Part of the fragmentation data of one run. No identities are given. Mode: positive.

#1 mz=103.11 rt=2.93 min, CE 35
mass/charge	102.59
intensity	999

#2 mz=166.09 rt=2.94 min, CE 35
mass/charge	165.71
intensity	999

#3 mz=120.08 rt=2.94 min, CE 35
mass/charge	119.68
intensity	999

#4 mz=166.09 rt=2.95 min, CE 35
mass/charge	125.52	148.65
intensity	999	340

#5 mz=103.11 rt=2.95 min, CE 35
mass/charge	102.61	103.57
intensity	999	45

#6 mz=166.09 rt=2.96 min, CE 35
mass/charge	165.73
intensity	999

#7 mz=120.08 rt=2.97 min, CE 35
mass/charge	119.72
intensity	999

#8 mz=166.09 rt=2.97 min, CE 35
mass/charge	106.70	124.82	148.74
intensity	112	156	999

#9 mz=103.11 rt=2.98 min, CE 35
mass/charge	102.60
intensity	999

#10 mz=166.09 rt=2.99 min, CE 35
mass/charge	165.71
intensity	999

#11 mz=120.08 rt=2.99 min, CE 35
mass/charge	119.70
intensity	999

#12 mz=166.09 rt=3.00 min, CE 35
mass/charge	96.92	120.42	122.99	125.67	136.80	148.56	158.93
intensity	198	651	168	999	248	727	239

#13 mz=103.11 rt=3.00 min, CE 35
mass/charge	100.91
intensity	999

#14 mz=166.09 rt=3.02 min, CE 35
mass/charge	165.73
intensity	999

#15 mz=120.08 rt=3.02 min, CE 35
mass/charge	119.64
intensity	999

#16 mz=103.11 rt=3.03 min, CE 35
mass/charge	102.60
intensity	999

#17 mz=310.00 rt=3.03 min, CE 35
mass/charge	112.61	130.44	273.93	274.60	292.37	309.62
intensity	78	113	6	26	146	999

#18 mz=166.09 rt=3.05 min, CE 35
mass/charge	165.72
intensity	999

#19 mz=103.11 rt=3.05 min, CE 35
mass/charge	102.61
intensity	999

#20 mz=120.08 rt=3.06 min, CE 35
mass/charge	119.70
intensity	999

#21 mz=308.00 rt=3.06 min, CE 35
mass/charge	120.92	184.87	233.79	239.91	248.72	261.76	262.81	272.29	272.90	277.88	279.71	287.96	289.73	290.74	293.80	298.99	307.66
intensity	1	1	1	1	1	1	1	2	1	1	1	1	6	4	1	1	999

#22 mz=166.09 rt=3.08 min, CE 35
mass/charge	148.94
intensity	999

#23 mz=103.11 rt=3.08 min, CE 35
mass/charge	102.60	103.60
intensity	999	53

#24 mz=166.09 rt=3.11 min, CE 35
mass/charge	165.70
intensity	999

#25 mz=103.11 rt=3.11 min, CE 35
mass/charge	102.57	103.60
intensity	999	55

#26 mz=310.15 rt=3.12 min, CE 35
mass/charge	112.73	130.59	273.96	274.64	291.85	292.60
intensity	645	999	59	212	523	979

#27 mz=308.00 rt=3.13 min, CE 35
mass/charge	289.99	307.67
intensity	5	999

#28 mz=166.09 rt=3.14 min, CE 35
mass/charge	148.02	165.70
intensity	1	999

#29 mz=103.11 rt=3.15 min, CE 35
mass/charge	102.60
intensity	999

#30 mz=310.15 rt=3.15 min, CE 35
mass/charge	112.70	129.92	130.60	274.15	274.75	292.38
intensity	425	85	622	66	97	999

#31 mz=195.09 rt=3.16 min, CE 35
mass/charge	134.92	148.83	150.89	194.75
intensity	1	1	1	999

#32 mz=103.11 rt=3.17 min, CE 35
mass/charge	102.60	103.54
intensity	999	92

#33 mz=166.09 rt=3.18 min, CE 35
mass/charge	165.66
intensity	999

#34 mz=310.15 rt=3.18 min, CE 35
mass/charge	112.66	130.46	274.55	291.68	292.42
intensity	558	762	203	198	999

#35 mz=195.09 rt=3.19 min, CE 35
mass/charge	124.88	148.86	153.81	166.84	185.82	194.71
intensity	1	1	1	1	1	999

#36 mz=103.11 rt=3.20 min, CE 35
mass/charge	102.60
intensity	999

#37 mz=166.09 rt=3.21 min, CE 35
mass/charge	120.11	147.81	165.70
intensity	1	1	999

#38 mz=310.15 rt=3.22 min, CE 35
mass/charge	112.70	130.11	130.71	274.53	291.71	292.46
intensity	511	159	662	194	287	999

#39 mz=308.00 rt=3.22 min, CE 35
mass/charge	265.71	289.70	307.68
intensity	5	8	999

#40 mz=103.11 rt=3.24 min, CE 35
mass/charge	102.61
intensity	999

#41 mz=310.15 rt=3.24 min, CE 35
mass/charge	112.73	129.95	130.62	274.66	291.53	292.44
intensity	461	90	584	171	110	999

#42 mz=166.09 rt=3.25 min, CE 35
mass/charge	149.05	165.70
intensity	1	999

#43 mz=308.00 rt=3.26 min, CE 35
mass/charge	289.77	307.67
intensity	5	999

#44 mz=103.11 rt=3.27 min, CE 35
mass/charge	102.60	103.57
intensity	999	65

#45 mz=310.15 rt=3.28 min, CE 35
mass/charge	112.74	130.57	274.54	291.71	292.46
intensity	543	811	211	276	999

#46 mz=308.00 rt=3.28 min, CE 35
mass/charge	307.69
intensity	999

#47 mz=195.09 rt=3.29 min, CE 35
mass/charge	97.00	106.85	165.80	166.80	185.87	194.72
intensity	1	1	1	1	1	999

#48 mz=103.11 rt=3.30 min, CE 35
mass/charge	97.88	100.98
intensity	150	999

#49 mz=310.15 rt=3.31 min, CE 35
mass/charge	112.70	130.48	274.65	291.38	292.38
intensity	518	754	162	83	999

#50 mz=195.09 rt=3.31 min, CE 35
mass/charge	194.77
intensity	999

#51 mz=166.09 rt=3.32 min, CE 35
mass/charge	165.69
intensity	999

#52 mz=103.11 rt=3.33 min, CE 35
mass/charge	102.59
intensity	999

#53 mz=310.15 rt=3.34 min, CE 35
mass/charge	112.70	129.94	130.62	274.48	290.87	291.55	292.43
intensity	381	114	585	144	55	67	999

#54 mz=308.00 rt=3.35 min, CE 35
mass/charge	140.85	177.90	178.78	205.81	228.75	234.94	244.06	244.88	248.76	254.86	262.71	266.70	269.93	272.02	272.86	289.68	291.30	307.65
intensity	1	1	1	1	1	1	1	1	2	1	1	3	1	1	1	4	1	999

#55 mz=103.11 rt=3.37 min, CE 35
mass/charge	100.92
intensity	999

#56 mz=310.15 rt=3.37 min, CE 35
mass/charge	112.72	130.07	130.70	274.44	291.29	292.36
intensity	378	169	391	175	77	999

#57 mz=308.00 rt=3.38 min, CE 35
mass/charge	145.83	182.90	239.76	247.84	248.75	249.80	262.97	265.73	266.84	269.19	272.01	272.78	277.77	279.71	280.90	284.75	290.70	307.66
intensity	1	1	1	1	1	1	1	6	2	1	1	1	1	1	1	1	3	999

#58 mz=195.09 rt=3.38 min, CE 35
mass/charge	112.88	158.88	166.80	179.00	185.90	194.72
intensity	1	1	1	1	1	999

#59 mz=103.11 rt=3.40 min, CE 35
mass/charge	102.57	103.58
intensity	999	124

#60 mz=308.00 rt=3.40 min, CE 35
mass/charge	98.89	178.84	219.84	232.91	244.03	262.27	271.33	272.09	272.86	277.71	279.77	287.34	289.77	290.75	307.62
intensity	1	1	1	1	1	1	1	1	1	1	1	1	6	3	999

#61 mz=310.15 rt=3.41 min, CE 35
mass/charge	112.64	129.99	130.62	274.61	291.71	292.49
intensity	472	71	619	207	206	999

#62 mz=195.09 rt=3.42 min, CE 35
mass/charge	110.98	119.13	137.00	165.92	170.79	186.06	194.72
intensity	1	1	1	1	1	1	999

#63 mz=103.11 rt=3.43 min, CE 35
mass/charge	102.63
intensity	999

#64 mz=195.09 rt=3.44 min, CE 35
mass/charge	120.89	167.04	175.83	194.75
intensity	1	1	1	999

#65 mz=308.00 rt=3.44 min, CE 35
mass/charge	307.68
intensity	999

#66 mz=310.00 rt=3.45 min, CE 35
mass/charge	112.68	130.45	273.90	274.64	291.05	291.84	292.52	309.64
intensity	40	60	4	14	5	25	82	999

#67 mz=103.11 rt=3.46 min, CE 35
mass/charge	102.61	103.54
intensity	999	111

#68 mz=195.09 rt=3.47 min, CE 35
mass/charge	136.82	148.91	177.84	194.74
intensity	1	1	1	999

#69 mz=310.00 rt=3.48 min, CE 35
mass/charge	112.69	130.48	267.71	291.89	292.52	309.68
intensity	29	45	5	23	60	999

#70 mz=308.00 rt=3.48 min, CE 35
mass/charge	123.15	158.12	177.06	248.78	257.79	262.74	265.70	272.21	273.02	289.72	290.69	305.73	307.63
intensity	1	1	1	1	1	1	5	2	1	8	4	1	999

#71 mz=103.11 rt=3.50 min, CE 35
mass/charge	102.59
intensity	999

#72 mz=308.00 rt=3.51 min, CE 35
mass/charge	145.83	168.06	176.81	178.80	181.15	203.82	215.79	233.14	263.86	266.75	272.00	272.78	279.09	279.82	287.82	290.69	305.70	307.61
intensity	1	1	1	1	1	1	1	1	1	4	1	3	1	1	1	3	1	999

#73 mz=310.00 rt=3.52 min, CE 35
mass/charge	112.61	130.62	263.81	274.02	274.76	291.80	292.72	309.65
intensity	15	16	2	2	5	19	39	999

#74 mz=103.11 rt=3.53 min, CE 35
mass/charge	102.62	103.57
intensity	999	86

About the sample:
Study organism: Solanum lycopersicum
Instrument: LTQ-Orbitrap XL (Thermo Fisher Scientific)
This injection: cultivar: Micro-Tom; ecotype: Micro-Tom; dev stage: stage 1 fruit; tissue: fruit; organism: Solanum lycopersicum
Title: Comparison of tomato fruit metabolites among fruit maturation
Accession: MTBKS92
